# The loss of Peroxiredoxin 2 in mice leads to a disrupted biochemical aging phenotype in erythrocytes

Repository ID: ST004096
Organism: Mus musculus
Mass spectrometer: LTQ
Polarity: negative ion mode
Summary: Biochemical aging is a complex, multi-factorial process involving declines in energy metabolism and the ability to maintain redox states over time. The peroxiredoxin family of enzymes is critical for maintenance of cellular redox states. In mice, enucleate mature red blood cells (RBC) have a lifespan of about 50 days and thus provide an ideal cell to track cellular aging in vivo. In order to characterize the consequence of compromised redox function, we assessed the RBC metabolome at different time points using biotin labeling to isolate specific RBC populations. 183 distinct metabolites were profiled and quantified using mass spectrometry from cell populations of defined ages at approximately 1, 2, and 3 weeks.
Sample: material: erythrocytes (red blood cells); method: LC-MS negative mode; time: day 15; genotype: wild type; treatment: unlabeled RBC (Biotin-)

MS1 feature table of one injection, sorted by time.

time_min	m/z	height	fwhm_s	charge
6.38	274.8	6.7e3	3	-
6.38	260.1	2.9e3	2	-
6.38	416.7	2.4e3	5	-
6.38	289.3	1.9e3	7	-
6.38	430.8	1.7e3	5	-
6.38	446.7	1.6e3	5	-
6.38	597.5	1.5e3	2	-
6.38	816.3	1.4e3	3	-
6.38	563.4	1.0e3	4	-
6.38	538.0	1.0e3	3	-
6.39	377.0	2.5e3	3	-
6.39	575.8	2.3e3	6	-
6.39	354.5	1.9e3	4	-
6.39	240.2	1.9e3	4	-
6.39	482.6	1.8e3	8	-
6.39	468.8	1.8e3	5	-
6.39	394.8	1.8e3	5	-
6.39	616.5	1.7e3	4	1
6.39	405.6	1.6e3	3	-
6.39	431.2	1.5e3	6	-
6.39	362.2	1.5e3	3	-
6.39	427.1	1.5e3	2	-
6.39	595.2	1.3e3	2	-
6.39	360.8	1.2e3	5	-
6.39	540.4	1.1e3	4	-
6.39	580.5	1.0e3	4	-
6.40	442.2	3.0e3	2	-
6.40	343.9	1.9e3	7	-
6.40	461.9	1.8e3	3	-
6.40	266.1	1.6e3	8	-
6.40	323.1	1.5e3	2	-
6.40	434.4	1.4e3	4	-
6.40	508.7	1.4e3	2	1
6.40	670.0	1.2e3	3	-
6.40	542.4	1.2e3	7	-
6.40	435.5	9.9e2	3	-
6.40	603.8	9.9e2	5	-
6.40	410.7	9.8e2	7	-
6.40	399.0	2.9e3	4	-
6.40	338.9	2.5e3	7	-
6.40	463.0	2.3e3	3	-
6.40	443.0	2.2e3	5	-
6.40	350.4	1.9e3	8	-
6.40	458.7	1.8e3	1	-
6.40	348.9	1.7e3	2	-
6.40	475.6	1.5e3	3	-
6.40	422.8	1.3e3	3	-
6.40	451.6	1.3e3	6	-
6.40	369.0	1.3e3	3	-
6.40	404.0	1.1e3	3	-
6.40	347.3	1.1e3	7	-
6.41	507.1	1.7e3	3	-
6.41	374.4	1.7e3	2	-
6.41	355.0	1.6e3	2	-
6.41	344.9	1.4e3	6	-
6.41	294.3	1.4e3	4	-
6.41	469.8	1.3e3	2	-
6.41	389.3	1.1e3	2	-
6.42	272.8	5.6e3	11	-
6.42	274.1	4.3e3	12	-
6.42	415.5	2.4e3	9	-
6.42	335.5	2.4e3	2	-
6.42	110.3	1.8e3	3	-
6.42	476.1	1.5e3	4	-
6.42	531.8	1.3e3	6	-
6.42	431.9	1.2e3	3	-
6.42	457.8	1.2e3	5	-
6.42	408.5	1.2e3	5	-
6.43	326.8	2.7e3	6	-
6.43	337.4	2.6e3	3	-
6.43	476.6	1.3e3	7	-
6.43	468.4	1.3e3	5	-
6.43	411.4	1.2e3	3	-
6.43	402.1	1.2e3	3	-
6.43	492.5	1.1e3	2	-
6.43	338.1	4.6e3	6	-
6.43	356.6	3.5e3	3	-
6.43	407.7	2.0e3	3	-
6.43	310.6	1.8e3	3	-
6.43	405.3	1.6e3	2	-
6.43	422.1	1.6e3	3	-
6.43	391.1	1.4e3	3	-
6.43	642.9	1.3e3	3	-
6.43	561.1	1.2e3	2	-
6.43	512.8	1.2e3	2	-
6.43	692.5	1.1e3	4	-
6.44	237.2	2.6e3	21	-
6.44	362.9	2.2e3	3	-
6.44	306.8	1.9e3	4	-
6.44	438.7	1.6e3	3	-
6.44	276.1	1.5e3	4	-
6.44	488.2	1.3e3	4	-
6.44	412.3	1.1e3	4	-
6.44	528.6	1.0e3	6	-
6.45	485.4	2.3e3	3	-
6.45	304.3	2.0e3	2	-
6.45	470.4	1.3e3	3	-
6.45	348.5	1.3e3	5	-
6.45	460.9	1.2e3	9	-
6.45	177.1	6.1e3	15	-
6.45	301.2	4.2e3	6	-
6.45	248.2	2.9e3	2	-
6.45	384.5	1.8e3	9	-
6.45	472.7	1.7e3	3	-
6.45	447.1	1.6e3	3	-
6.45	467.7	1.6e3	2	-
6.45	534.3	1.6e3	3	-
6.45	466.8	1.6e3	2	-
6.46	364.2	1.0e4	4	-
6.46	144.3	8.2e3	4	-
6.46	251.4	6.8e3	8	-
6.46	116.2	5.5e3	8	-
6.46	286.5	5.5e3	8	-
6.46	300.2	5.1e3	10	-
6.46	160.3	4.7e3	10	-
6.46	216.2	4.4e3	7	-
6.46	287.3	3.6e3	13	-
6.46	140.2	3.1e3	6	-
6.46	222.4	2.6e3	10	-
6.46	445.5	2.0e3	3	-
6.46	426.6	1.9e3	3	-
6.46	238.2	1.8e3	12	-
6.46	288.3	1.8e3	9	-
6.46	441.6	1.8e3	3	-
6.46	374.1	1.8e3	4	-
6.46	481.5	1.5e3	4	-
6.46	419.7	1.2e3	3	-
6.46	357.9	1.1e3	3	-
6.46	376.4	1.1e3	5	-
6.47	431.6	1.5e3	3	-
6.47	513.5	9.8e2	3	-
6.48	351.3	3.9e3	5	-
6.48	328.8	2.2e3	4	-
6.48	352.4	2.2e3	3	-
6.48	350.2	1.7e3	3	-
6.48	336.8	1.3e3	6	-
6.48	489.6	1.2e3	7	1
6.48	414.0	1.0e3	4	-
6.48	150.3	1.3e4	12	-
6.48	132.3	9.5e3	10	-
6.48	194.2	5.1e3	4	-
6.48	242.5	4.3e3	3	-
6.48	265.2	2.4e3	9	-
6.48	454.7	1.5e3	4	-
6.48	367.6	1.2e3	3	-
6.48	305.2	1.2e3	3	-
6.48	698.1	1.1e3	2	-
6.48	407.1	1.1e3	5	-
6.48	464.2	1.0e3	4	-
6.48	522.3	1.0e3	5	-
6.49	120.3	9.4e3	6	-
6.49	217.1	3.3e3	10	-
6.49	266.5	2.7e3	3	-
6.49	379.9	2.6e3	5	-
6.49	427.1	2.1e3	2	-
6.49	511.4	1.9e3	2	-
6.49	371.0	1.9e3	5	-
6.49	375.5	1.9e3	3	-
6.49	418.5	1.7e3	2	-
6.49	462.5	1.5e3	6	-
6.49	502.5	1.5e3	7	1
6.49	403.6	1.3e3	7	-
6.49	322.7	1.2e3	4	-
6.49	413.4	1.2e3	3	-
6.50	106.4	9.9e3	3	-
6.50	363.3	2.9e3	12	-
6.50	350.9	2.2e3	10	-
6.50	366.5	1.5e3	2	-
6.50	345.4	1.2e3	8	-
6.50	628.1	1.1e3	2	-
6.50	636.9	1.0e3	5	-
6.50	566.8	1.0e3	4	-
6.50	315.6	3.7e3	6	-
6.50	314.3	3.6e3	5	-
6.50	495.1	1.4e3	2	-
6.50	338.0	1.4e3	8	-
6.50	478.7	1.2e3	3	-
6.50	394.9	1.2e3	3	-
6.50	275.9	1.2e3	6	-
6.50	386.2	9.8e2	2	-
6.51	194.9	1.1e4	11	-
6.51	339.0	1.9e3	2	-
6.51	417.8	1.6e3	3	-
6.52	212.2	4.9e3	9	-
6.52	335.7	1.4e3	4	-
6.52	262.5	1.3e3	4	-
6.52	357.4	1.2e3	2	-
6.52	436.7	1.1e3	3	-
6.52	356.5	1.1e3	3	-
6.52	381.0	1.0e3	7	-
6.53	431.1	1.7e3	1	-
6.53	111.4	3.6e3	7	-
6.53	258.4	2.6e3	5	-
6.53	220.1	2.4e3	4	-
6.53	240.2	1.7e3	7	-
6.53	273.5	1.6e3	4	-
6.53	531.7	1.5e3	3	-
6.53	463.0	1.1e3	6	-
6.53	434.6	1.0e3	3	-
6.54	272.7	2.8e3	6	-
